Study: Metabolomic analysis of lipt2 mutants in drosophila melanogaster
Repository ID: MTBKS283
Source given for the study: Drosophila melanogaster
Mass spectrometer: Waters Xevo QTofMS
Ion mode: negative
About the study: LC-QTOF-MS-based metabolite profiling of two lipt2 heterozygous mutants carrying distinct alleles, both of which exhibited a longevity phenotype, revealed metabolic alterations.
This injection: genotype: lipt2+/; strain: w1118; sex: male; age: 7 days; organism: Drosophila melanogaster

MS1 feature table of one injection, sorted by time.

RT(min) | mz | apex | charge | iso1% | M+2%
10.62 | 219.007 | 5.1e0 | - | - | -
10.64 | 103.045 | 4.1e0 | - | - | -
10.64 | 132.964 | 2.0e0 | - | - | -
10.65 | 102.958 | 7.1e0 | - | - | -
10.65 | 152.079 | 2.0e0 | - | - | -
10.67 | 158.988 | 1.0e1 | - | - | -
10.67 | 244.971 | 3.0e0 | - | - | -
10.68 | 154.086 | 6.1e0 | - | - | -
10.68 | 145.062 | 4.1e0 | - | - | -
10.69 | 60.020 | 8.3e0 | - | - | -
10.69 | 156.115 | 3.0e0 | - | - | -
10.71 | 186.117 | 5.1e0 | - | - | -
10.71 | 91.006 | 4.8e0 | - | - | -
10.72 | 505.984 | 6.1e0 | - | - | -
10.73 | 179.051 | 3.0e0 | - | - | -
10.74 | 102.960 | 5.1e0 | - | - | -
10.75 | 536.067 | 1.5e1 | - | - | -
10.78 | 220.991 | 3.0e0 | - | - | -
10.79 | 87.046 | 7.1e0 | - | - | -
10.82 | 125.040 | 6.1e0 | - | - | -
10.82 | 70.949 | 4.1e0 | - | - | -
10.86 | 102.956 | 3.5e0 | - | - | -
10.87 | 100.933 | 3.0e0 | - | - | -
10.88 | 116.972 | 6.6e0 | - | - | -
10.88 | 73.028 | 2.0e0 | - | - | -
10.89 | 89.024 | 9.1e0 | - | - | -
10.92 | 111.081 | 5.1e0 | - | - | -
10.95 | 182.981 | 7.7e0 | - | - | -
10.95 | 130.947 | 4.1e0 | - | - | -
10.96 | 114.053 | 3.0e0 | - | - | -
10.97 | 91.005 | 7.1e0 | - | - | -
10.97 | 187.009 | 3.0e0 | - | - | -
10.97 | 73.028 | 2.0e0 | - | - | -
10.99 | 128.006 | 4.1e0 | - | - | -
11.01 | 102.959 | 5.1e0 | - | - | -
11.02 | 61.019 | 3.0e0 | - | - | -
11.04 | 128.038 | 3.0e0 | - | - | -
11.06 | 143.024 | 7.0e0 | - | - | -
11.06 | 125.046 | 4.4e0 | - | - | -
11.07 | 224.985 | 2.0e0 | - | - | -
